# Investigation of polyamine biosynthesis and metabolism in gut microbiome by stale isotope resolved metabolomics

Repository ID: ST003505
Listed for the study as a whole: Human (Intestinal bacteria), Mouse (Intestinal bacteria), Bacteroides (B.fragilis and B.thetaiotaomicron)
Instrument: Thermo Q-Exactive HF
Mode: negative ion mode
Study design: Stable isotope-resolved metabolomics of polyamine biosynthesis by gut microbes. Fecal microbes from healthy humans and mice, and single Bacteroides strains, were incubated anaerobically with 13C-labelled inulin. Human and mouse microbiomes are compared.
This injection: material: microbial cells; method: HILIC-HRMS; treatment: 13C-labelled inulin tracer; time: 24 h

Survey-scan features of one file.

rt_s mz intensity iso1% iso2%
310 68.994 3.2e6 - -
310 61.994 1.6e6 - -
310 59.012 1.1e6 - -
311 130.080 8.2e5 - -
313 259.127 1.3e7 11 -
313 158.080 5.0e6 7 -
313 65.012 4.0e6 - -
313 128.033 3.6e6 - -
313 101.058 2.2e6 - -
313 115.074 2.1e6 7 -
313 165.038 2.0e6 - -
313 190.061 1.8e6 - -
313 116.069 1.7e6 - -
313 59.012 1.1e6 - -
313 192.031 9.3e5 - -
313 148.050 8.2e5 - -
313 157.023 7.8e5 - -
313 178.052 7.5e5 - -
313 148.041 7.1e5 - -
313 150.057 6.0e5 - -
313 212.072 6.0e5 - -
313 217.026 5.5e5 - -
313 137.033 5.4e5 - -
313 219.075 5.4e5 17 -
313 264.144 5.0e5 25 -
313 128.033 1.7e6 - -
317 91.020 4.1e6 3 -
317 130.125 1.0e6 - -
317 130.081 8.4e5 - -
317 131.088 1.2e7 - -
317 61.986 4.9e6 - -
317 150.057 5.7e5 - -
318 158.080 4.3e6 - -
318 65.012 4.0e6 - -
318 68.994 3.0e6 - -
318 175.070 1.5e6 - -
318 94.978 1.4e6 - -
318 59.012 1.2e6 - -
318 130.080 1.2e6 - -
318 130.045 9.7e5 - -
318 130.123 9.0e5 - -
318 188.054 7.0e5 19 -
318 173.054 6.1e5 - -
320 61.986 2.3e6 - -
320 116.069 8.5e5 - -
321 65.012 4.7e6 3 -
321 148.041 4.1e6 - -
321 101.058 2.8e6 - -
321 61.986 4.4e6 1 -
321 91.020 3.4e6 - -
321 68.994 2.9e6 - -
321 116.069 1.4e6 - -
321 59.012 1.3e6 6 -
321 229.080 9.4e5 10 -
321 145.059 8.1e5 - -
321 116.033 6.6e5 - -
322 68.994 1.5e6 - -
323 101.058 2.4e6 - -
323 65.012 3.5e6 - -
324 91.020 4.6e6 2 -
324 68.994 3.0e6 1 -
324 101.058 2.8e6 - -
324 167.994 2.5e6 - -
324 94.978 1.3e6 - -
324 166.985 4.7e5 - -
324 165.038 1.6e6 - -
325 128.033 2.5e6 - -
326 62.995 5.3e5 - -
327 65.012 3.8e6 - -
327 165.038 1.3e6 5 -
328 91.020 3.0e6 - -
328 68.994 2.5e6 - -
328 101.058 2.4e6 - -
328 175.070 1.3e6 - -
328 59.012 1.2e6 6 -
328 116.033 6.4e5 - -
328 150.057 5.5e5 - -
328 85.002 5.4e5 - -
329 59.012 7.1e5 - -
330 68.994 1.8e6 - -
330 115.074 1.6e6 - -
330 145.059 9.0e5 9 -
330 176.045 1.2e7 13 -
330 174.038 4.8e6 21 13
330 131.088 4.7e6 - -
330 179.055 4.3e6 4 1
330 149.045 2.2e6 6 5
330 165.038 1.5e6 - -
330 175.070 1.5e6 9 8
330 216.096 8.8e5 - -
330 205.080 7.5e5 - -
330 150.057 5.6e5 - -
330 317.144 5.3e5 - -
331 128.033 2.2e6 - -
332 101.058 1.7e6 - -
332 132.028 6.9e5 11 -
332 59.012 7.0e5 - -
333 61.986 2.1e6 - -
333 62.995 5.4e5 - -
334 59.012 9.1e5 - -
335 115.074 1.2e6 - -
335 65.012 3.4e6 - -
336 91.020 2.4e6 - -
336 101.058 1.7e6 - -
336 165.038 9.9e5 - -
336 68.994 2.0e6 - -
336 145.059 7.9e5 - -
337 165.038 1.7e6 - -
337 150.057 6.1e5 - -
338 61.986 4.0e6 - -
338 91.020 3.7e6 - -
338 101.058 2.9e6 - -
338 68.994 2.7e6 - -
338 167.994 2.5e6 - -
338 128.033 2.5e6 - -
338 115.074 1.9e6 - -
338 94.978 1.3e6 - -
338 59.012 1.1e6 - -
338 178.069 1.1e6 - -
338 105.017 9.1e5 - -
338 121.027 7.7e5 - -
338 93.032 6.9e5 9 -
338 177.038 5.8e5 - -
340 116.069 1.1e6 - -
341 150.057 5.8e5 - -
342 65.012 2.6e6 - -
342 167.994 1.8e6 - -
343 101.058 2.1e6 - -
343 68.994 2.0e6 - -
343 94.978 7.8e5 - -
343 65.012 3.2e6 - -
343 91.020 1.3e6 - -
344 167.994 1.7e6 - -
344 128.033 1.4e6 - -
345 68.994 1.6e6 - -
345 101.058 1.6e6 - -
345 267.071 9.6e5 - -
345 175.070 6.6e5 - -
345 94.978 6.2e5 - -
345 62.995 6.3e5 - -
346 101.058 1.8e6 - -
346 150.057 4.6e5 - -
347 68.994 1.6e6 - -
347 93.032 5.2e5 - -
349 101.058 1.5e6 - -
349 151.024 1.6e6 - -
349 128.033 1.6e6 - -
349 68.994 1.6e6 - -
349 132.028 5.0e5 - -
349 91.020 1.3e6 - -
350 101.058 1.5e6 - -
350 59.012 8.8e5 - -
351 91.020 2.9e6 3 2
351 130.085 2.5e6 - -
351 116.069 2.1e6 - -
351 68.994 2.1e6 - -
351 101.058 2.1e6 - -
351 115.074 1.6e6 - -
351 94.978 8.5e5 - -
351 93.032 5.9e5 - -
353 151.024 2.6e6 - -
353 128.033 2.1e6 - -
353 115.074 1.5e6 - -
353 165.038 1.4e6 6 -
353 121.027 6.7e5 - -
353 150.057 5.4e5 - -
354 61.986 2.0e6 - -
354 101.058 1.7e6 - -
354 68.994 1.6e6 1 -
355 59.012 7.2e5 - -
356 101.058 1.8e6 - -
356 68.994 1.6e6 - -
356 61.994 8.2e5 - -
356 62.995 6.0e5 - -
357 128.033 3.4e6 6 2
357 151.024 2.5e6 7 -
357 165.038 1.6e6 - -
357 115.074 1.5e6 - -
358 204.083 2.2e6 - -
358 266.087 9.1e5 10 -
360 91.020 4.0e6 3 -
360 65.012 3.9e6 - -
360 101.058 2.8e6 - -
360 68.994 2.6e6 - -
360 115.074 1.9e6 - -
360 94.978 1.2e6 - -
360 59.012 1.1e6 - -
360 132.028 9.8e5 - -
360 148.050 8.4e5 - -
360 121.027 7.6e5 - -
360 93.032 7.4e5 - -
360 135.038 6.9e5 - -
361 150.057 5.0e5 - -
361 91.020 3.3e6 - -
361 62.995 9.8e5 - -
361 94.978 7.0e5 - -
363 115.074 1.5e6 - -
365 65.012 2.8e6 - -
365 59.012 9.3e5 - -
366 61.986 3.6e6 - -
